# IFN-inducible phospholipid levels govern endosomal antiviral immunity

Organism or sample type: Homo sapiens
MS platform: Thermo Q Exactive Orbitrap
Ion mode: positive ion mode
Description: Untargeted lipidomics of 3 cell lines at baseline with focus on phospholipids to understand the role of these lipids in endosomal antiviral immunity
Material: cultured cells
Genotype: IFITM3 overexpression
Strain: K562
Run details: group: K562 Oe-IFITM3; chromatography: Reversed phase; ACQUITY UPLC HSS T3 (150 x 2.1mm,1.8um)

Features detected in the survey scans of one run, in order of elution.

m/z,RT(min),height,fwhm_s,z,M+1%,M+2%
200.9538,13.69,1.3e4,11,-,-,-
156.9898,13.69,1.2e4,7,-,-,-
164.0132,13.69,9.6e3,16,-,-,-
222.9356,13.69,9.4e3,7,-,-,-
326.8300,13.69,9.3e3,18,-,-,-
265.1229,13.69,9.2e3,12,-,-,-
276.9078,13.69,7.2e3,9,-,-,-
171.0950,13.69,6.6e3,9,-,-,-
234.0665,13.69,5.9e3,5,-,-,-
191.0606,13.69,4.0e4,21,-,-,-
220.9256,13.69,2.5e4,20,-,-,-
205.0763,13.69,2.3e4,21,-,-,-
162.0089,13.69,2.1e4,11,-,-,-
146.9805,13.69,1.9e4,24,-,-,-
450.0191,13.69,1.7e4,11,-,-,-
348.0707,13.69,1.7e4,19,-,-,-
332.8690,13.69,1.4e4,14,-,-,-
264.8895,13.69,1.1e4,13,-,-,-
286.8374,13.69,1.0e4,22,-,-,-
472.0010,13.69,8.5e3,13,-,-,-
264.1499,13.69,8.1e3,21,-,-,-
220.0698,13.69,7.7e3,19,-,-,-
250.0802,13.69,7.5e3,15,-,-,-
185.9905,13.69,6.4e3,4,-,-,-
239.1371,13.69,6.1e3,19,-,-,-
177.0449,13.69,6.0e3,17,-,-,-
222.0919,13.69,5.8e3,11,-,-,-
266.8974,13.72,2.9e4,14,-,-,-
205.0654,13.72,2.3e4,11,-,-,-
246.9334,13.72,1.2e4,23,-,-,-
529.9858,13.72,1.0e4,13,-,-,-
308.1761,13.72,8.4e3,11,-,-,-
164.0071,13.72,8.1e3,11,-,-,-
384.9674,13.72,7.5e3,14,-,-,-
308.9078,13.72,7.3e3,14,-,-,-
366.8379,13.72,6.8e3,15,-,-,-
249.9078,13.72,6.8e3,70,-,-,-
428.0372,13.72,7.9e4,12,1,11,-
226.9047,13.72,5.8e4,17,-,-,-
268.9153,13.72,2.2e4,18,-,-,-
288.9488,13.72,1.4e4,9,-,-,-
207.0745,13.72,1.1e4,18,-,-,-
242.8788,13.72,9.5e3,21,-,-,-
405.0099,13.72,9.2e3,14,-,-,-
280.1632,13.72,8.7e3,22,-,-,-
271.8898,13.72,7.8e3,19,-,-,-
350.9184,13.72,7.4e3,12,-,-,-
311.8822,13.72,7.0e3,15,-,-,-
234.0855,13.72,6.6e3,18,-,-,-
208.0873,13.72,6.0e3,8,-,-,-
551.9671,13.72,6.0e3,7,-,-,-
304.8480,13.72,5.8e3,24,-,-,-
266.9668,13.75,4.4e4,12,-,-,-
204.9228,13.75,2.6e4,21,-,-,-
484.9763,13.75,8.3e3,13,-,-,-
508.0038,13.75,4.8e4,13,1,14,-
322.9931,13.75,4.1e4,11,-,-,-
362.9855,13.75,1.5e4,11,-,-,-
341.0036,13.75,1.4e4,11,-,-,-
444.0320,13.75,1.4e4,12,-,-,-
204.0450,13.75,1.4e4,13,-,-,-
310.9307,13.75,7.8e3,12,-,-,-
344.8558,13.75,7.4e3,15,-,-,-
669.0787,13.75,6.9e3,17,-,-,-
220.8967,13.75,6.9e3,30,-,-,-
304.8820,13.75,6.7e3,11,-,-,-
347.8847,13.75,6.6e3,47,-,-,-
332.9126,13.75,5.9e3,7,-,-,-
320.9125,13.75,5.7e3,5,-,-,-
306.8710,13.78,3.3e4,21,-,-,-
328.8529,13.78,1.5e4,17,-,-,-
202.8861,13.78,1.3e4,20,-,-,-
426.8305,13.78,9.3e3,19,-,-,-
266.8785,13.78,7.5e3,24,-,-,-
322.8451,13.78,7.0e3,23,-,-,-
406.9495,13.78,6.9e3,11,-,-,-
404.0257,13.78,6.5e3,11,-,-,-
288.8603,13.78,6.2e3,19,-,-,-
284.8890,13.78,6.3e4,31,-,-,-
404.8487,13.78,2.3e4,25,-,-,-
237.1390,13.78,1.2e4,21,-,-,-
398.8407,13.78,9.5e3,52,-,-,-
369.8668,13.78,7.7e3,62,-,-,-
378.0579,13.78,7.3e3,31,-,-,-
366.8921,13.78,6.1e3,14,-,-,-
239.2250,13.81,3.6e4,19,-,-,-
322.8739,13.81,1.3e4,29,-,-,-
264.8555,13.81,1.2e4,42,-,-,-
460.8434,13.81,1.1e4,21,-,-,-
251.1546,13.81,1.0e4,17,-,-,-
338.3420,13.81,9.6e3,21,-,-,-
262.9071,13.81,9.0e4,52,-,-,-
356.0761,13.81,2.7e4,26,-,-,-
193.0589,13.81,2.1e4,21,-,-,-
613.1598,13.81,1.4e4,32,-,-,-
300.8920,13.81,1.4e4,22,-,-,-
424.3636,13.81,1.4e4,24,-,-,-
241.2222,13.81,1.1e4,17,-,-,-
349.1793,13.81,9.3e3,11,-,-,-
384.8144,13.81,9.2e3,29,-,-,-
362.8321,13.81,8.4e3,39,-,-,-
191.0432,13.81,7.5e3,16,-,-,-
214.2531,13.81,6.1e3,13,-,-,-
225.2094,13.83,6.9e4,17,1,14,34
211.1938,13.83,4.8e4,16,1,10,33
244.8966,13.83,2.0e4,32,-,-,-
189.0450,13.83,1.5e4,21,-,-,-
300.8630,13.84,1.2e4,40,-,-,-
349.0547,13.84,8.5e3,18,-,-,-
382.8662,13.87,4.3e4,41,-,-,-
410.3478,13.87,5.7e3,10,-,-,-
524.8070,13.89,5.7e3,14,-,-,-
240.9251,13.91,1.2e4,47,-,-,-
346.8812,13.96,8.2e3,24,-,-,-
246.9221,13.97,5.9e3,49,-,-,-
502.8255,14.01,9.9e3,33,-,-,-
644.9325,14.04,6.3e3,35,-,-,-
188.1283,14.32,6.7e3,59,-,-,-
231.1859,14.33,5.7e3,44,-,-,-
126.0916,14.50,7.3e3,26,-,-,-
132.1332,14.58,1.1e4,13,-,-,-
400.3506,14.58,5.8e3,76,-,-,-
132.1334,14.77,1.1e4,16,-,-,-
132.1342,14.87,7.5e3,7,-,-,-
139.9881,14.88,8.3e4,23,-,-,-
